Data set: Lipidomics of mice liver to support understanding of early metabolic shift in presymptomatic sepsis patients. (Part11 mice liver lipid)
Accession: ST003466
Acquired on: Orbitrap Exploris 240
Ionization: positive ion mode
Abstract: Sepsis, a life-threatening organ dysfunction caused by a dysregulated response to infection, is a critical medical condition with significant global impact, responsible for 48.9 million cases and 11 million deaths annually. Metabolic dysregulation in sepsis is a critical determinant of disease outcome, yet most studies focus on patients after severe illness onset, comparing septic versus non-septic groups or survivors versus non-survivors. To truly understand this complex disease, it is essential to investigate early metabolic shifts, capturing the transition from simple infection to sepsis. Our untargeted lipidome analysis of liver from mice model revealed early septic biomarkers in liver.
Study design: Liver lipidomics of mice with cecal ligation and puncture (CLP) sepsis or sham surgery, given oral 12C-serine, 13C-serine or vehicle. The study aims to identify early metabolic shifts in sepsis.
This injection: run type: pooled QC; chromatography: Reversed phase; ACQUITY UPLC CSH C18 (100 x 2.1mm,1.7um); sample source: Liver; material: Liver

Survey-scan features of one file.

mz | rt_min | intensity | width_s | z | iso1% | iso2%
805.227 | 4.92 | 2.0e6 | 5 | - | - | -
806.223 | 4.92 | 1.7e6 | 4 | - | - | -
705.212 | 4.92 | 1.5e6 | 15 | - | - | -
768.135 | 4.92 | 4.3e5 | 5 | 1 | 73 | -
818.238 | 4.93 | 2.4e6 | 5 | 1 | 71 | -
730.245 | 4.93 | 1.1e6 | 8 | 1 | 63 | 64
752.546 | 4.94 | 3.5e5 | 3 | - | - | -
801.161 | 4.96 | 1.6e6 | 5 | 1 | 66 | 42
645.476 | 4.96 | 5.8e5 | 6 | 2 | 90 | -
631.193 | 4.96 | 3.5e5 | 8 | - | - | -
754.538 | 4.98 | 2.4e6 | 8 | 1 | 56 | 17
624.254 | 4.98 | 2.2e6 | 5 | 1 | 56 | 30
595.136 | 4.98 | 4.4e5 | 7 | 1 | 45 | -
776.157 | 4.98 | 4.4e5 | 7 | - | - | -
503.108 | 4.99 | 3.2e6 | 5 | 1 | 45 | 28
686.182 | 4.99 | 1.2e6 | 5 | 1 | 63 | 53
597.224 | 4.99 | 4.8e5 | 14 | 1 | 61 | -
601.179 | 4.99 | 3.3e5 | 5 | 1 | 49 | 44
579.196 | 5.00 | 4.7e5 | 8 | - | - | -
568.457 | 5.01 | 3.9e6 | 5 | 1 | 36 | 9
878.569 | 5.02 | 1.5e6 | 5 | 1 | 46 | 19
596.223 | 5.02 | 7.7e5 | 10 | - | - | -
786.507 | 5.03 | 7.1e5 | 7 | 1 | 49 | -
896.166 | 5.03 | 5.9e5 | 10 | 1 | 72 | 66
878.249 | 5.03 | 3.6e5 | 11 | 1 | 85 | -
864.231 | 5.04 | 1.5e6 | 12 | 1 | 75 | 64
819.240 | 5.04 | 1.1e6 | 5 | - | - | -
821.241 | 5.05 | 4.4e5 | 6 | - | - | -
940.227 | 5.05 | 3.9e5 | 5 | 1 | 87 | 86
804.553 | 5.06 | 5.3e6 | 9 | 1 | 55 | 16
912.197 | 5.06 | 7.5e5 | 7 | 1 | 74 | 66
850.176 | 5.06 | 4.6e5 | 5 | 1 | 71 | 74
880.251 | 5.06 | 3.8e5 | 12 | 1 | 50 | 39
1028.227 | 5.07 | 5.3e5 | 9 | - | - | -
857.129 | 5.07 | 5.0e5 | 9 | 1 | 67 | 70
852.230 | 5.07 | 4.9e5 | 11 | 1 | 77 | 59
1000.195 | 5.07 | 4.8e5 | 8 | 1 | 93 | 84
469.365 | 5.07 | 3.7e5 | 5 | - | - | -
566.213 | 5.09 | 2.2e6 | 5 | 1 | 53 | 34
822.146 | 5.09 | 1.2e6 | 5 | 1 | 84 | 71
892.261 | 5.09 | 3.4e5 | 10 | - | - | -
972.164 | 5.10 | 2.1e6 | 9 | 1 | 90 | 83
429.373 | 5.11 | 7.7e5 | 5 | 1 | 40 | -
772.549 | 5.11 | 6.4e5 | 5 | 1 | 47 | 22
1029.227 | 5.11 | 5.4e5 | 7 | 1 | 99 | 60
590.481 | 5.11 | 3.3e5 | 5 | 1 | 42 | -
552.197 | 5.14 | 2.3e6 | 6 | 1 | 53 | 31
517.160 | 5.14 | 6.4e5 | 5 | - | - | -
518.160 | 5.14 | 3.7e5 | 5 | 1 | 49 | 20
595.135 | 5.14 | 3.4e5 | 5 | - | - | -
535.170 | 5.15 | 4.0e6 | 5 | 1 | 50 | 32
778.538 | 5.15 | 3.6e6 | 6 | 1 | 46 | -
577.217 | 5.15 | 5.7e5 | 6 | 1 | 46 | 30
788.544 | 5.17 | 7.7e5 | 6 | 1 | 47 | 17
900.560 | 5.17 | 5.4e5 | 6 | 1 | 50 | 18
926.249 | 5.18 | 2.9e6 | 6 | 1 | 85 | 80
707.112 | 5.23 | 8.6e5 | 5 | - | - | -
708.112 | 5.23 | 6.4e5 | 5 | - | - | -
709.110 | 5.23 | 5.7e5 | 5 | - | - | -
738.304 | 5.24 | 2.9e6 | 5 | 1 | 64 | 52
714.214 | 5.24 | 2.1e6 | 5 | 1 | 69 | 61
728.229 | 5.24 | 7.7e5 | 5 | 1 | 62 | -
712.200 | 5.24 | 3.9e5 | 5 | 1 | 53 | -
668.176 | 5.25 | 4.3e5 | 7 | - | - | -
802.536 | 5.26 | 6.2e5 | 7 | 1 | 59 | -
829.106 | 5.26 | 4.6e5 | 5 | 1 | 75 | -
667.176 | 5.27 | 5.6e5 | 6 | - | - | -
788.196 | 5.28 | 2.7e6 | 4 | - | - | -
789.196 | 5.28 | 2.2e6 | 4 | - | - | -
745.154 | 5.28 | 2.1e6 | 6 | - | - | -
701.559 | 5.28 | 4.8e5 | 6 | - | - | -
818.241 | 5.29 | 5.2e6 | 6 | 1 | 75 | 63
672.164 | 5.29 | 2.3e6 | 8 | 1 | 59 | 42
746.154 | 5.29 | 1.8e6 | 6 | - | - | -
747.153 | 5.29 | 1.7e6 | 6 | 1 | 50 | 23
764.107 | 5.29 | 4.6e5 | 5 | - | - | -
728.143 | 5.29 | 3.6e5 | 4 | - | - | -
462.147 | 5.31 | 1.1e6 | 6 | 1 | 43 | 22
389.397 | 5.31 | 3.9e5 | 31 | - | - | -
808.512 | 5.32 | 3.6e6 | 6 | 1 | 55 | 18
706.210 | 5.32 | 6.1e5 | 18 | - | - | -
790.559 | 5.32 | 4.7e5 | 5 | 1 | 63 | 33
640.231 | 5.32 | 3.5e5 | 7 | - | - | -
830.494 | 5.34 | 3.6e5 | 5 | 1 | 60 | -
731.245 | 5.36 | 6.1e5 | 10 | 1 | 73 | -
762.507 | 5.37 | 8.0e5 | 7 | - | - | -
730.246 | 5.37 | 7.5e5 | 22 | - | - | -
723.143 | 5.37 | 3.7e5 | 15 | 1 | 59 | -
826.535 | 5.38 | 5.8e5 | 10 | - | - | -
926.249 | 5.39 | 2.4e6 | 7 | 1 | 62 | 55
268.978 | 5.39 | 6.2e5 | 5 | - | - | -
919.152 | 5.39 | 5.9e5 | 6 | 1 | 51 | -
746.044 | 5.39 | 3.4e5 | 5 | - | - | -
968.260 | 5.40 | 3.1e6 | 5 | 1 | 75 | 85
671.184 | 5.40 | 2.1e6 | 5 | - | - | -
691.172 | 5.40 | 2.0e6 | 5 | 1 | 70 | 51
672.180 | 5.40 | 1.7e6 | 5 | 1 | 39 | -
832.294 | 5.40 | 1.2e6 | 12 | 1 | 66 | -
933.125 | 5.40 | 1.2e6 | 5 | 1 | 88 | 72
203.086 | 5.40 | 1.1e6 | 6 | - | - | -
